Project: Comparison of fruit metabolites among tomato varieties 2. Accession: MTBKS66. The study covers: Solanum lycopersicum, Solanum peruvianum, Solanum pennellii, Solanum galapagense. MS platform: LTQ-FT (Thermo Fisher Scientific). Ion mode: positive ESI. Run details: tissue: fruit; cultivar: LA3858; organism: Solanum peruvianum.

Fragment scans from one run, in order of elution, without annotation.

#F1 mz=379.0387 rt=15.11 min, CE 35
> 310.979 100.0
> 309.999 30.7

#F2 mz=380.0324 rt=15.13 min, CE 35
> 311.929 100.0

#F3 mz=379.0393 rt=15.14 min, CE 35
> 310.948 100.0
> 309.926 30.0

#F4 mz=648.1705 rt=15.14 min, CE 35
> 630.060 100.0
> 486.163 44.8
> 612.045 21.2
> 501.021 10.4
> 594.163 6.1
> 519.083 4.7
> 468.023 4.3
> 528.141 4.1
> 576.095 3.8
> 264.115 3.7
> 357.184 3.5
> 483.153 3.4
> 393.064 3.1

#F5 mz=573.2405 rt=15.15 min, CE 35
> 555.421 100.0
> 543.627 72.7
> 499.420 54.0
> 451.867 46.3
> 559.632 42.0
> 411.259 40.8
> 561.239 38.7
> 479.934 36.7
> 507.691 28.1
> 502.880 27.6
> 556.599 22.1
> 392.907 20.6
> 472.070 19.6
> 337.277 19.3

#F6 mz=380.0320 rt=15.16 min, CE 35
> 311.919 100.0

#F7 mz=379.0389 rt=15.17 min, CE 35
> 310.971 100.0
> 309.946 29.5

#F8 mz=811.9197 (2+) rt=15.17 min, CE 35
> 737.419 100.0
> 736.783 54.9
> 680.956 48.9
> 788.935 36.1
> 680.230 32.9
> 738.110 21.2
> 794.163 18.0
> 723.206 17.9
> 1166.594 16.6
> 1165.720 15.7
> 666.963 14.3
> 728.686 9.2
> 1066.382 9.0
> 1223.494 8.9

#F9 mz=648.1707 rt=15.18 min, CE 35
> 630.112 100.0
> 486.061 39.0
> 612.038 23.8
> 500.965 13.8
> 468.103 5.3
> 594.107 5.3
> 528.016 4.9
> 519.157 4.7
> 264.098 4.3
> 576.057 3.9
> 483.170 3.2
> 573.212 3.2
> 357.119 3.1

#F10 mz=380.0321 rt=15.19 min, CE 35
> 311.932 100.0

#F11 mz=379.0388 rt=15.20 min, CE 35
> 310.963 100.0
> 309.992 29.0

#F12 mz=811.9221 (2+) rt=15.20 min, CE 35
> 737.468 100.0
> 680.597 52.6
> 736.714 38.0
> 723.398 17.2
> 788.816 16.8
> 681.471 14.6
> 794.187 14.2
> 1165.587 13.5
> 667.006 12.0
> 1166.569 11.8
> 789.551 9.3
> 728.551 7.7
> 1223.530 7.3
> 666.172 6.4

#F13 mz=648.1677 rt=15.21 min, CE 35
> 630.089 100.0
> 486.094 42.4
> 612.100 22.7
> 501.058 11.3
> 594.157 7.2
> 519.023 5.3
> 576.064 4.9
> 264.062 4.1
> 468.017 4.0
> 483.163 3.3
> 528.312 3.2

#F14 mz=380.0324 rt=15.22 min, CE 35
> 311.989 100.0

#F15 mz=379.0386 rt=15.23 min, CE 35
> 310.979 100.0
> 310.015 27.5

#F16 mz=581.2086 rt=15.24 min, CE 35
> 368.281 100.0
> 562.998 89.3
> 537.562 84.1
> 543.453 72.2
> 548.027 66.3
> 548.644 49.5
> 401.224 38.2
> 480.830 37.1
> 520.908 34.6
> 572.280 34.2
> 566.839 31.1
> 549.297 28.8
> 380.224 26.8
> 389.431 26.1

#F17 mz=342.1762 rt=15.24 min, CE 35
> 163.109 100.0
> 180.052 68.5
> 274.058 14.5

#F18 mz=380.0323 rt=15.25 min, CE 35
> 311.933 100.0

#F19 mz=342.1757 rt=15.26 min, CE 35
> 162.928 100.0
> 180.135 53.3
> 274.026 10.5

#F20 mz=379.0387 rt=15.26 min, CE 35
> 310.953 100.0
> 309.969 32.6

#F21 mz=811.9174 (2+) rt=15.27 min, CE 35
> 737.564 100.0
> 680.593 73.7
> 736.892 62.6
> 788.953 28.9
> 1166.505 16.9
> 1165.564 14.8
> 794.176 11.8
> 666.966 10.8
> 681.316 9.1
> 728.424 9.1
> 723.665 9.0
> 666.129 8.6
> 1223.615 8.3
> 722.934 7.5

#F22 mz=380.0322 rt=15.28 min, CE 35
> 311.959 100.0

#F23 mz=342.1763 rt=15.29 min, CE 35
> 162.999 100.0
> 180.064 53.1
> 117.148 33.8
> 324.135 16.3
> 274.110 15.9
> 324.946 15.3

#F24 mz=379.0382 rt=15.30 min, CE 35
> 311.021 100.0
> 309.971 31.9
> 361.239 3.8

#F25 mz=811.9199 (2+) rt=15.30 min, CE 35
> 737.556 100.0
> 680.946 57.8
> 736.822 55.6
> 788.997 33.8
> 680.143 28.8
> 667.052 16.6
> 1166.523 16.1
> 1165.613 13.3
> 723.423 13.2
> 794.562 10.1
> 1223.609 8.8
> 666.240 8.8
> 1067.498 7.5
> 793.864 7.1

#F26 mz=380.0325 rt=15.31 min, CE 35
> 311.955 100.0

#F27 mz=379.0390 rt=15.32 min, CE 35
> 310.984 100.0
> 309.976 31.7
> 361.085 3.6

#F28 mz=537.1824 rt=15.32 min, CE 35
> 494.482 100.0
> 451.452 32.5
> 488.410 16.6
> 445.829 7.4
> 469.528 6.2
> 512.561 6.1
> 519.212 3.8

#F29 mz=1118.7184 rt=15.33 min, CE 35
> 459.490 100.0
> 911.497 46.2
> 1082.403 37.7
> 665.989 28.8

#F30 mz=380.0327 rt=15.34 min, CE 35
> 311.932 100.0

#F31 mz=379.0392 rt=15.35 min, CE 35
> 310.950 100.0
> 310.050 42.2

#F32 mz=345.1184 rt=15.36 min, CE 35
> 263.097 100.0
> 336.062 52.6
> 327.263 38.2
> 332.999 17.0
> 326.377 14.4
> 299.057 14.3
> 277.061 12.9
> 322.083 12.0
> 317.157 11.6
> 228.182 11.5
> 276.239 11.2
> 183.079 11.0
> 147.129 10.2
> 203.111 7.6

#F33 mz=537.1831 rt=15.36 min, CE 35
> 494.487 100.0
> 488.518 31.8
> 519.302 9.6
> 469.561 9.3
> 493.477 6.1
> 450.934 4.8
> 518.660 4.4
> 506.619 3.6
> 516.690 3.2
> 411.493 3.1

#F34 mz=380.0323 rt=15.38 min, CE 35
> 311.974 100.0

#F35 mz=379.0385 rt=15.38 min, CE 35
> 310.949 100.0
> 309.932 32.4

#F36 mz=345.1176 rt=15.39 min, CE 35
> 263.170 100.0
> 327.239 62.8
> 277.092 24.8
> 335.737 24.5
> 276.187 23.6
> 245.128 19.7
> 254.950 17.7
> 336.414 16.6
> 273.311 13.0
> 328.097 11.2
> 228.058 10.9
> 280.198 10.4
> 301.293 9.3
> 272.701 9.0

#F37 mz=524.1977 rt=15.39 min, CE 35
> 183.143 100.0
> 327.065 63.8
> 344.769 29.0
> 309.024 25.5
> 506.407 17.4
> 434.211 11.6
> 505.794 10.1
> 344.058 8.1
> 488.988 6.5
> 362.308 5.6
> 291.230 4.5
> 352.225 4.3
> 443.077 4.2
> 375.177 4.2

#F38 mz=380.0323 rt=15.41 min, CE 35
> 311.962 100.0

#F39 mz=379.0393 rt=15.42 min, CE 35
> 310.944 100.0
> 310.035 36.7

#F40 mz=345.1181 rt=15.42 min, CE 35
> 327.064 100.0
> 263.101 48.7
> 277.150 43.6
> 271.161 28.4
> 309.261 27.1
> 303.952 26.5
> 327.949 25.5
> 187.133 21.8
> 299.243 19.6
> 238.191 19.6
> 321.290 19.5
> 314.285 18.7
> 317.099 17.4
> 272.917 16.1

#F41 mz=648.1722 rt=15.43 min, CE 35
> 630.047 100.0
> 612.103 53.8
> 594.045 26.0
> 486.119 14.6
> 501.140 9.3
> 468.233 8.8
> 576.142 6.7
> 528.037 5.0
> 483.147 4.4
> 519.188 3.4
> 447.148 3.1

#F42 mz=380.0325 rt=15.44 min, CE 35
> 311.966 100.0

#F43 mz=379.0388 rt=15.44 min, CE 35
> 310.941 100.0
> 309.976 29.8

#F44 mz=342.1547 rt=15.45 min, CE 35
> 180.204 100.0
> 274.107 91.5
> 280.195 41.8
> 324.075 36.2
> 332.705 22.8
> 325.109 17.0
> 162.893 15.9
> 121.144 11.5
> 309.827 8.2
> 252.127 6.5
> 314.092 6.1
> 261.271 4.6
> 278.847 4.5
> 296.360 4.5

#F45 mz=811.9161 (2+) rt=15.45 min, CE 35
> 737.468 100.0
> 680.985 44.7
> 680.246 27.5
> 736.720 27.2
> 789.028 22.1
> 723.200 19.6
> 1166.454 11.4
> 794.023 10.9
> 1165.561 10.6
> 666.968 10.1
> 1223.497 7.0
> 1066.513 6.2
> 728.523 6.2
> 666.115 5.9

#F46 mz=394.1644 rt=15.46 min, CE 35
> 265.087 100.0
> 248.136 36.4
> 319.225 10.9
> 230.147 7.4
> 247.100 6.7
> 162.099 6.6
> 376.089 5.7

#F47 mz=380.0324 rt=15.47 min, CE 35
> 311.958 100.0

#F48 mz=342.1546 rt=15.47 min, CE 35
> 180.203 100.0
> 274.119 87.2
> 280.125 20.2
> 324.099 16.6
> 324.867 6.3
> 332.696 6.0
> 226.121 4.6
> 278.161 4.5
> 314.714 3.9
> 298.237 3.5
> 327.252 3.3
> 297.178 3.1

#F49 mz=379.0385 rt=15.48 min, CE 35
> 310.978 100.0
> 309.996 29.7

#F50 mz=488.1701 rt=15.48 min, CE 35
> 308.119 100.0
> 179.115 7.2
> 181.204 4.5

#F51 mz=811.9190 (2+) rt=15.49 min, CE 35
> 737.485 100.0
> 736.817 62.9
> 680.688 59.0
> 788.781 26.8
> 723.205 20.4
> 1166.526 20.1
> 666.611 15.6
> 681.458 14.2
> 1165.551 13.2
> 794.401 12.1
> 1223.444 9.8
> 679.732 9.6
> 789.441 9.4
> 728.625 8.6

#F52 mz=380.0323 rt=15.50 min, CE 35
> 311.926 100.0

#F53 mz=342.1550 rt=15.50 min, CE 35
> 274.108 100.0
> 180.060 98.7
> 324.108 19.3
> 280.108 12.4
> 325.083 11.6
> 296.236 6.8
> 278.064 5.9
> 236.098 5.4
> 239.745 5.2
> 314.191 4.9
> 336.264 4.9
> 163.024 4.7
> 121.148 4.0

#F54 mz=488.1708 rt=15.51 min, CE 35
> 308.123 100.0
> 179.131 7.2
> 181.110 5.5
> 358.977 4.0

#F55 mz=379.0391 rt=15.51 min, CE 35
> 310.990 100.0
> 309.979 34.4

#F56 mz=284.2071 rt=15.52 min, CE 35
> 239.103 100.0

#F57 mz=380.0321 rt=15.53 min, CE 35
> 311.980 100.0

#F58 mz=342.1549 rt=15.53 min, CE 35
> 274.070 100.0
> 180.188 42.7
> 324.105 16.7
> 296.333 9.3
> 333.257 6.1
> 325.139 5.4
> 297.283 5.2
> 310.242 4.3
> 253.103 3.2
> 320.269 3.1

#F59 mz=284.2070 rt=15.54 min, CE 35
> 239.099 100.0

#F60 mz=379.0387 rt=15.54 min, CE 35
> 310.938 100.0
> 309.929 30.4
